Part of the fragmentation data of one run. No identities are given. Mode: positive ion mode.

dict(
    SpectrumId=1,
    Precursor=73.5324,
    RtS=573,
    peak_list=[(57.0343, 61), (56.0504, 999)]
)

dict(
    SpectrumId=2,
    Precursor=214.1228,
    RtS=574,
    peak_list=[(214.1229, 999), (187.0959, 26), (186.0915, 204), (178.9907, 15), (172.9550, 18), (167.9508, 25), (150.0145, 25), (149.9406, 273), (143.9749, 17), (131.9299, 71), (125.9643, 26)]
)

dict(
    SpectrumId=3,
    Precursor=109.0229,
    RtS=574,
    peak_list=[(96.0099, 308), (87.0047, 999), (86.0070, 76)]
)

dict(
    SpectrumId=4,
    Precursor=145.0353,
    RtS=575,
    peak_list=[(145.0350, 51), (122.0195, 999), (121.9664, 893), (97.0081, 94), (90.0202, 300), (85.0403, 42), (84.9602, 73), (81.0149, 191), (62.9299, 193), (60.9585, 55)]
)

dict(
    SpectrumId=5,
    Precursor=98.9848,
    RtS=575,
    peak_list=[(98.9847, 999), (57.0456, 688), (56.9656, 67)]
)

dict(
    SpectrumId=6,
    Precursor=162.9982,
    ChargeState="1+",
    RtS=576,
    peak_list=[(140.0298, 521), (139.9824, 999), (135.1000, 88), (122.0606, 139), (119.0720, 450), (118.0353, 740), (116.9665, 366), (100.0250, 695), (84.9604, 85), (67.8841, 59)]
)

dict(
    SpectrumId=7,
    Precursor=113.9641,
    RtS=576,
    peak_list=[(80.0352, 451), (71.0299, 999)]
)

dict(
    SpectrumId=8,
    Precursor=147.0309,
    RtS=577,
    peak_list=[(147.0313, 83), (142.0256, 258), (124.0152, 999), (123.9647, 894), (122.0196, 56), (97.0082, 59), (92.0188, 46), (64.9281, 177)]
)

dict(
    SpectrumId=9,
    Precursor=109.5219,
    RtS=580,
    peak_list=[(96.0099, 280), (87.0047, 999), (86.0071, 56), (77.9994, 41)]
)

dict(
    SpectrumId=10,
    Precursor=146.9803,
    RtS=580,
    peak_list=[(146.9807, 42), (142.0257, 270), (124.0152, 999), (123.9647, 912), (122.0196, 64), (120.0779, 43), (119.0718, 217), (97.0082, 68), (92.0189, 49), (64.9280, 205)]
)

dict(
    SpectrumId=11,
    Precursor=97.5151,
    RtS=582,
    peak_list=[(57.0456, 49), (56.9657, 414), (56.0504, 999)]
)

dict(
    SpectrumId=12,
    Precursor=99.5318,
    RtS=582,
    peak_list=[(57.0457, 999)]
)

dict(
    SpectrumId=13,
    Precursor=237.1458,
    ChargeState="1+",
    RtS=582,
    peak_list=[(237.1465, 999), (190.9875, 91), (172.9784, 234), (172.9531, 118), (159.1181, 87), (149.9617, 103), (101.9206, 68)]
)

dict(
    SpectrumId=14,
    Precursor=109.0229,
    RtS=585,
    peak_list=[(96.0099, 347), (87.0047, 999), (86.0070, 83), (77.9994, 41), (72.9379, 42)]
)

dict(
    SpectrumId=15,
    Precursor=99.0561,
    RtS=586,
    peak_list=[(99.0560, 958), (58.0299, 53), (57.0457, 999), (56.9659, 151)]
)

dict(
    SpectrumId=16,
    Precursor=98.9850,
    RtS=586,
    peak_list=[(98.9849, 999), (57.0457, 637), (56.9658, 27)]
)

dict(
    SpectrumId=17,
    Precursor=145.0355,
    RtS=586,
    peak_list=[(145.0360, 40), (122.0198, 991), (121.9667, 999), (118.0658, 257), (97.0083, 95), (90.0203, 323), (84.9605, 73), (81.0151, 200), (62.9300, 219), (60.9587, 68)]
)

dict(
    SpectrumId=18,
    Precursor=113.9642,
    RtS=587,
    peak_list=[(80.0352, 486), (71.0300, 999), (62.0246, 41)]
)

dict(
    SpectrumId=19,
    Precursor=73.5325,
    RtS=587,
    peak_list=[(57.0344, 61), (56.0505, 999)]
)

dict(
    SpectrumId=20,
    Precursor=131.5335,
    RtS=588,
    peak_list=[(115.9643, 54), (113.9639, 153), (106.0151, 45), (98.0076, 147), (97.0099, 425), (96.0097, 204), (89.0024, 98), (88.0235, 73), (88.0046, 285), (87.0045, 999), (77.9992, 54), (77.0134, 43)]
)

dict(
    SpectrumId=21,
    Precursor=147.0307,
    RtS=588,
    peak_list=[(147.0308, 73), (142.0253, 247), (124.0150, 999), (123.9644, 950), (122.0194, 79), (118.0652, 145), (97.0081, 73), (92.0187, 68), (64.9280, 198), (56.9655, 42)]
)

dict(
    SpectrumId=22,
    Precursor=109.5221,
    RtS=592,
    peak_list=[(96.0100, 318), (87.0048, 999), (86.0072, 48), (77.9995, 41), (72.9379, 42)]
)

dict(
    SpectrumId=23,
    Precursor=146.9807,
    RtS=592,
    peak_list=[(142.0256, 238), (124.0152, 943), (123.9646, 999), (122.0195, 68), (118.0651, 98), (97.0081, 58), (92.0187, 84), (64.9281, 194)]
)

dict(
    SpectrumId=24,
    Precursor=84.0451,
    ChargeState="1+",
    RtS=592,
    peak_list=[(84.0451, 999), (56.0503, 211)]
)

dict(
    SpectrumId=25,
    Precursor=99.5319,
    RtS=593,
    peak_list=[(83.0134, 43), (57.0457, 999)]
)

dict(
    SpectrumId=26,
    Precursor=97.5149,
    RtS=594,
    peak_list=[(57.0536, 44), (57.0453, 49), (56.9656, 348), (56.0503, 999)]
)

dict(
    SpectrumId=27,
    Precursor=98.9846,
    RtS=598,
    peak_list=[(98.9849, 999), (58.0299, 38), (57.0457, 697), (56.9657, 46)]
)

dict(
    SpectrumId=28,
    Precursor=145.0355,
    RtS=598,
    peak_list=[(122.0197, 807), (121.9666, 999), (99.0254, 53), (97.0083, 90), (90.0204, 325), (89.0219, 46), (85.0404, 42), (84.9605, 50), (81.0151, 181), (62.9300, 189), (60.9586, 57)]
)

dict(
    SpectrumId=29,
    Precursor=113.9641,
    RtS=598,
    peak_list=[(80.0352, 450), (71.0300, 999)]
)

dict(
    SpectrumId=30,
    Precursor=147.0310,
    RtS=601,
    peak_list=[(147.0313, 59), (142.0257, 246), (124.0152, 999), (123.9647, 988), (122.0195, 81), (118.0656, 62), (97.0081, 63), (92.0186, 80), (64.9281, 214)]
)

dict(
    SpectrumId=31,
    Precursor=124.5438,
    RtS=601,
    peak_list=[(99.0253, 150), (90.0202, 999), (89.0219, 123), (88.0238, 61), (84.0450, 77), (83.0610, 44), (81.0150, 732), (80.0164, 110), (60.9586, 509), (58.9617, 70), (56.9656, 59)]
)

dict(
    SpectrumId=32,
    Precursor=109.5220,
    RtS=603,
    peak_list=[(96.0097, 326), (87.0045, 999), (86.0068, 46)]
)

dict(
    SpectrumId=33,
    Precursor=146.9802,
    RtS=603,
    peak_list=[(146.9806, 75), (142.0255, 217), (124.0150, 964), (123.9644, 999), (122.0194, 67), (97.0080, 49), (92.0185, 69), (64.9279, 158)]
)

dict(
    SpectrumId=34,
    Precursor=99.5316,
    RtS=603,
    peak_list=[(57.0456, 999)]
)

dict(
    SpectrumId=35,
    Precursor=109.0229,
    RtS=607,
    peak_list=[(96.0099, 349), (87.0047, 999), (86.0070, 63)]
)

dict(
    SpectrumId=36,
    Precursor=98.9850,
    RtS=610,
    peak_list=[(98.9849, 999), (57.0457, 889), (56.9657, 45)]
)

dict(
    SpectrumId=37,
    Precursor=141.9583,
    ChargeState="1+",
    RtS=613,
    peak_list=[(97.0287, 91), (88.0236, 999), (79.0184, 797), (70.0130, 86), (56.9655, 199)]
)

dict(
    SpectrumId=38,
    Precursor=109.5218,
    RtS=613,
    peak_list=[(96.0097, 330), (87.0045, 999), (86.0068, 49)]
)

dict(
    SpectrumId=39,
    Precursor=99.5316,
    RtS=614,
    peak_list=[(58.0296, 44), (57.0456, 999)]
)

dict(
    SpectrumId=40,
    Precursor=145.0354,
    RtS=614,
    peak_list=[(122.0196, 644), (121.9665, 999), (97.0082, 54), (90.0202, 307), (89.0219, 41), (85.0405, 46), (84.9604, 44), (81.0150, 176), (62.9299, 214), (60.9585, 59)]
)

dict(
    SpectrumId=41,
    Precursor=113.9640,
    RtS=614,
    peak_list=[(80.0351, 474), (71.0299, 999)]
)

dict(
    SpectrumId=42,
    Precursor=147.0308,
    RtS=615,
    peak_list=[(142.0256, 228), (124.0151, 835), (123.9645, 999), (97.0081, 56), (92.0186, 74), (64.9280, 216)]
)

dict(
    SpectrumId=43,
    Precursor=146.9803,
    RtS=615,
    peak_list=[(142.0256, 215), (124.0150, 797), (123.9645, 999), (122.0197, 53), (111.9950, 54), (92.0186, 85), (64.9281, 235)]
)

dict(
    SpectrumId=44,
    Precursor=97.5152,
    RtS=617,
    peak_list=[(57.0456, 74), (56.9658, 264), (56.0505, 999)]
)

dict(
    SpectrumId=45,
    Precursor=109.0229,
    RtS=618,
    peak_list=[(96.0095, 261), (87.0044, 999), (86.0067, 65)]
)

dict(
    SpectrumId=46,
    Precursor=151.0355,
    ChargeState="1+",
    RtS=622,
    peak_list=[(138.9810, 70), (133.9754, 75), (131.9750, 97), (128.0196, 105), (115.9649, 84), (113.9642, 115), (111.0211, 89), (106.0152, 151), (97.0102, 966), (96.0099, 222), (88.0242, 68), (88.0049, 511), (87.0048, 999), (78.9998, 59)]
)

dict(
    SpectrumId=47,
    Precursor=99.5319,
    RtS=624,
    peak_list=[(57.0456, 999)]
)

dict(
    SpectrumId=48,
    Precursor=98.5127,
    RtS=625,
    peak_list=[(58.0295, 42), (57.0456, 999), (56.9656, 112)]
)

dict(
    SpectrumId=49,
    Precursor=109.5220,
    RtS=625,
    peak_list=[(96.0098, 300), (87.0046, 999), (86.0069, 45), (72.9377, 41)]
)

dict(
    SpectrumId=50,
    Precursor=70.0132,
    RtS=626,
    peak_list=[(67.1069, 960), (64.7632, 799), (51.4397, 999), (50.5010, 933)]
)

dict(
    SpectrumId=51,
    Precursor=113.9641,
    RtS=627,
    peak_list=[(80.0352, 485), (71.0300, 999)]
)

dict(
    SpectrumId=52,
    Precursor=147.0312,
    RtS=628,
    peak_list=[(147.0313, 52), (142.0258, 176), (124.0153, 709), (123.9648, 999), (92.0190, 50), (83.0141, 40), (64.9282, 218)]
)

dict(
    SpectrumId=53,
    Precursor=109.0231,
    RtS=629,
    peak_list=[(96.0101, 306), (87.0048, 999), (86.0072, 96)]
)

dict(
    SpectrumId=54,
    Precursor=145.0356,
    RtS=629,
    peak_list=[(122.0193, 562), (121.9663, 999), (97.0078, 50), (90.0201, 301), (85.0402, 59), (84.9601, 43), (81.0149, 172), (62.9298, 244), (60.9584, 44)]
)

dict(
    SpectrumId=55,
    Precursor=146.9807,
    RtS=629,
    peak_list=[(146.9809, 56), (142.0254, 172), (124.0150, 607), (123.9645, 999), (122.0196, 73), (92.0187, 66), (64.9280, 196)]
)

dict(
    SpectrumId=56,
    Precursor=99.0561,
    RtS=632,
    peak_list=[(99.0561, 999), (57.0457, 961), (56.9658, 44)]
)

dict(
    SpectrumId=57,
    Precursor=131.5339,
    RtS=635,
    peak_list=[(115.9646, 82), (113.9642, 158), (106.0154, 77), (98.0079, 235), (97.0102, 644), (96.0100, 208), (89.0027, 143), (88.0238, 60), (88.0049, 454), (87.0048, 999), (77.9994, 53)]
)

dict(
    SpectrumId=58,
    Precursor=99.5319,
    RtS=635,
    peak_list=[(57.0457, 999)]
)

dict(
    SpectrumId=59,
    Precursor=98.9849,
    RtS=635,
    peak_list=[(98.9848, 999), (57.0457, 809), (56.9657, 35)]
)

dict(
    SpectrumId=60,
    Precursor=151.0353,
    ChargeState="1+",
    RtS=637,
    peak_list=[(138.9806, 71), (133.9756, 106), (131.9747, 144), (128.0199, 87), (115.9647, 80), (113.9644, 124), (111.0210, 124), (110.0202, 50), (106.0155, 159), (100.0248, 59), (97.0103, 999), (96.0101, 211), (88.0050, 732), (87.0049, 960), (78.9997, 86)]
)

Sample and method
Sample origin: Equus caballus
Study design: Plasma from Arabian horses with equine metabolic syndrome (obesity, hyperinsulinemia) and matched controls was profiled by untargeted LC-MS to find metabolic markers. Groups are control, EMS and EMS treated.
Method: dd-MS2 acquisition
Material: blood plasma
Health: equine metabolic syndrome
Project: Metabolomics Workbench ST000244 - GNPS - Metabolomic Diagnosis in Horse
